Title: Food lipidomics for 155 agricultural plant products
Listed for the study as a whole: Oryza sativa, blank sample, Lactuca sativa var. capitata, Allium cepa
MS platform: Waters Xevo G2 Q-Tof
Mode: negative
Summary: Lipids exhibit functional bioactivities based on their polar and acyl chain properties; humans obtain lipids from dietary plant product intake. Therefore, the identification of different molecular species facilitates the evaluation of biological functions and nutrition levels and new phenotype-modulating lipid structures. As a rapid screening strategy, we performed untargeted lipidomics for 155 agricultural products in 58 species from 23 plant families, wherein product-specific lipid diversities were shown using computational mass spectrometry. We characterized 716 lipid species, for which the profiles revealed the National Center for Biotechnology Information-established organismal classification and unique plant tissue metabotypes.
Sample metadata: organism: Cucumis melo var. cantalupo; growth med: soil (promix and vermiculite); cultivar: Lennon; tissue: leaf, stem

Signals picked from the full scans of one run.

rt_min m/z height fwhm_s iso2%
5.08 1113.507 2.1e2 2 -
5.08 440.419 2.0e2 1 -
5.08 802.574 6.4e2 2 -
5.08 1068.519 3.5e2 3 -
5.08 1012.550 3.3e2 3 -
5.08 773.587 2.2e2 2 -
5.08 867.624 3.4e2 3 -
5.08 913.673 3.1e2 5 -
5.08 988.515 3.0e2 2 -
5.08 148.054 2.0e2 8 -
5.09 829.670 4.2e2 2 -
5.09 945.506 2.5e2 1 -
5.09 130.043 2.3e2 5 -
5.09 968.527 2.1e2 2 -
5.09 692.431 3.3e2 6 -
5.09 1000.521 2.6e2 2 -
5.10 987.512 7.3e2 4 -
5.10 982.518 6.3e2 3 -
5.10 984.535 3.7e2 1 -
5.10 796.582 2.7e2 3 -
5.10 946.496 2.7e2 3 -
5.10 849.596 2.1e2 3 -
5.10 884.573 1.9e2 2 -
5.10 670.455 4.3e2 1 -
5.10 1014.516 4.3e2 2 -
5.10 960.490 4.3e2 3 -
5.10 819.545 2.0e2 4 -
5.11 956.530 5.3e2 5 -
5.11 824.557 4.0e2 4 -
5.11 121.038 3.7e2 1 -
5.11 995.552 3.3e2 4 -
5.11 822.549 3.0e2 3 -
5.11 857.649 2.7e2 2 -
5.11 768.560 2.0e2 2 -
5.11 134.894 2.4e2 3 -
5.11 870.485 1.9e2 5 -
5.12 854.583 3.4e2 7 -
5.12 999.515 6.4e2 4 -
5.12 221.842 2.8e2 3 -
5.12 996.544 2.4e2 2 -
5.12 942.518 2.0e2 3 -
5.13 137.009 3.4e2 3 -
5.13 693.458 6.8e2 1 -
5.13 988.516 6.0e2 4 -
5.13 1012.552 3.0e2 4 -
5.13 1068.495 3.0e2 1 -
5.13 828.581 2.9e2 5 -
5.13 137.037 1.9e2 3 -
5.13 1112.512 4.0e2 2 -
5.13 801.552 3.8e2 2 -
5.13 1008.536 3.2e2 3 -
5.13 875.632 2.6e2 2 -
5.14 802.567 5.8e2 4 -
5.14 1084.514 4.8e2 3 -
5.14 626.543 4.4e2 1 -
5.14 1085.497 3.6e2 6 -
5.14 1000.512 2.9e2 2 -
5.14 1016.525 3.2e2 3 -
5.14 101.934 2.1e2 3 -
5.15 962.513 4.0e2 2 -
5.15 1023.512 2.2e2 2 -
5.15 843.597 5.1e2 6 -
5.15 599.524 4.1e2 2 -
5.15 1021.516 3.9e2 2 -
5.16 534.456 4.6e2 4 -
5.16 1011.544 4.5e2 3 -
5.16 856.598 4.3e2 2 -
5.16 855.590 3.7e2 3 -
5.16 859.624 3.7e2 3 -
5.16 824.541 3.3e2 7 -
5.16 944.512 2.8e2 3 -
5.16 257.818 2.5e2 3 -
5.16 879.634 3.3e2 3 -
5.16 854.596 3.0e2 3 -
5.16 543.454 2.4e2 3 -
5.16 963.498 1.9e2 3 -
5.16 454.434 6.5e2 3 -
5.16 1022.489 4.0e2 1 -
5.16 134.035 2.7e2 3 -
5.17 159.977 2.7e2 4 -
5.17 996.561 2.6e2 5 -
5.17 672.462 2.0e2 6 -
5.18 800.547 5.4e2 4 -
5.18 870.598 2.7e2 2 -
5.18 144.878 1.9e2 2 -
5.18 878.624 7.2e2 3 -
5.18 690.567 3.1e2 2 -
5.18 106.038 2.7e2 4 -
5.18 803.560 2.4e2 3 -
5.19 883.543 7.1e2 3 -
5.19 972.700 6.7e2 5 -
5.19 1083.497 5.6e2 6 -
5.19 884.533 4.5e2 3 -
5.19 691.435 4.4e2 2 -
5.19 1011.562 4.4e2 7 -
5.19 988.713 2.3e2 2 -
5.19 124.052 2.3e2 4 -
5.19 688.568 6.6e2 2 -
5.20 653.593 4.4e2 2 -
5.20 1014.534 4.3e2 8 -
5.21 199.806 7.1e2 10 -
5.21 1015.562 6.5e2 4 -
5.21 1006.536 5.1e2 3 -
5.21 1032.581 4.8e2 12 -
5.21 221.847 4.5e2 7 -
5.21 1050.513 2.0e2 6 -
5.23 1037.453 5.0e2 10 -
5.23 993.543 4.6e2 9 -
5.23 1009.542 4.1e2 11 -
5.23 134.896 4.0e2 9 -
5.23 255.823 3.9e2 4 -
5.23 1039.455 3.8e2 8 -
5.23 1058.574 3.3e2 7 -
5.25 1029.424 4.6e2 5 -
5.25 1025.551 2.8e2 12 -
5.25 1124.472 2.0e2 11 -
5.27 940.923 6.5e2 5 -
5.27 985.562 4.4e2 12 -
5.27 221.840 3.8e2 8 -
5.27 973.531 3.4e2 9 -
5.27 1057.580 3.0e2 12 -
5.29 1071.380 4.7e2 10 -
5.29 1060.583 3.7e2 9 -
5.29 1031.555 3.1e2 6 -
5.29 320.723 2.7e2 9 -
5.29 1028.539 2.2e2 10 -
5.32 1024.534 6.2e2 9 -
5.32 1038.468 5.7e2 9 -
5.32 1014.561 5.4e2 11 -
5.32 995.546 4.7e2 11 -
5.32 1073.401 2.9e2 8 -
5.32 1096.484 2.8e2 6 -
5.32 965.529 2.3e2 8 -
5.34 1035.575 3.3e2 9 -
5.34 980.551 3.3e2 9 -
5.34 1027.556 2.7e2 12 -
5.34 1017.573 2.4e2 8 -
5.36 967.537 4.7e2 13 -
5.36 962.543 3.4e2 6 -
5.36 299.204 3.3e2 5 -
5.36 1012.536 2.3e2 5 -
5.39 162.841 2.0e2 6 -
5.40 717.598 3.6e2 3 -
5.40 671.469 5.6e2 5 -
5.40 840.576 4.6e2 5 -
5.40 144.882 4.0e2 3 -
5.40 891.676 2.0e2 5 -
5.41 693.455 4.9e2 2 -
5.41 843.590 3.1e2 4 -
5.41 694.449 2.1e2 5 -
5.42 195.814 5.6e2 9 -
5.42 322.717 3.5e2 7 -
5.42 123.058 2.8e2 4 -
5.42 987.554 2.8e2 2 -
5.42 915.687 2.3e2 5 -
5.42 182.834 2.1e2 7 -
5.42 136.050 2.0e2 4 -
5.42 1052.504 4.1e2 3 -
5.42 299.194 3.4e2 2 -
5.42 996.578 2.6e2 6 -
5.42 841.565 2.4e2 1 -
5.43 953.544 3.6e2 4 -
5.43 828.603 3.3e2 6 -
5.43 519.446 3.2e2 4 -
5.43 695.457 3.0e2 14 -
5.43 672.571 6.8e2 4 -
5.43 864.647 4.6e2 5 -
5.43 134.038 3.8e2 1 -
5.43 941.536 2.7e2 3 -
5.43 1014.550 2.4e2 4 -
5.44 700.601 5.3e2 4 -
5.44 910.681 3.5e2 3 -
5.44 670.449 3.4e2 3 -
5.45 477.433 4.8e2 8 -
5.45 827.584 3.6e2 5 -
5.45 939.673 3.2e2 3 -
5.45 1011.581 2.6e2 4 -
5.46 666.606 6.4e2 4 -
5.46 826.679 3.0e2 5 -
5.47 909.701 7.1e2 2 -
5.48 493.459 5.5e2 3 -
5.48 159.975 3.7e2 2 -
5.49 691.433 3.5e2 3 -
5.49 801.590 7.5e2 2 -
5.49 704.584 2.6e2 5 -
5.49 1077.720 4.4e2 5 -
5.49 826.577 4.0e2 1 -
5.49 573.454 3.1e2 3 -
5.49 858.615 2.9e2 4 -
5.50 800.559 4.0e2 3 -
5.50 1049.738 3.4e2 3 -
5.50 986.647 3.3e2 2 -
5.50 136.053 3.0e2 3 -
5.50 971.678 2.7e2 4 -
5.50 693.452 4.8e2 9 -
5.50 884.699 2.1e2 5 -
5.50 107.027 1.9e2 6 -
5.51 896.680 3.6e2 2 -
5.51 1002.733 4.0e2 3 -
5.51 916.706 3.2e2 5 -
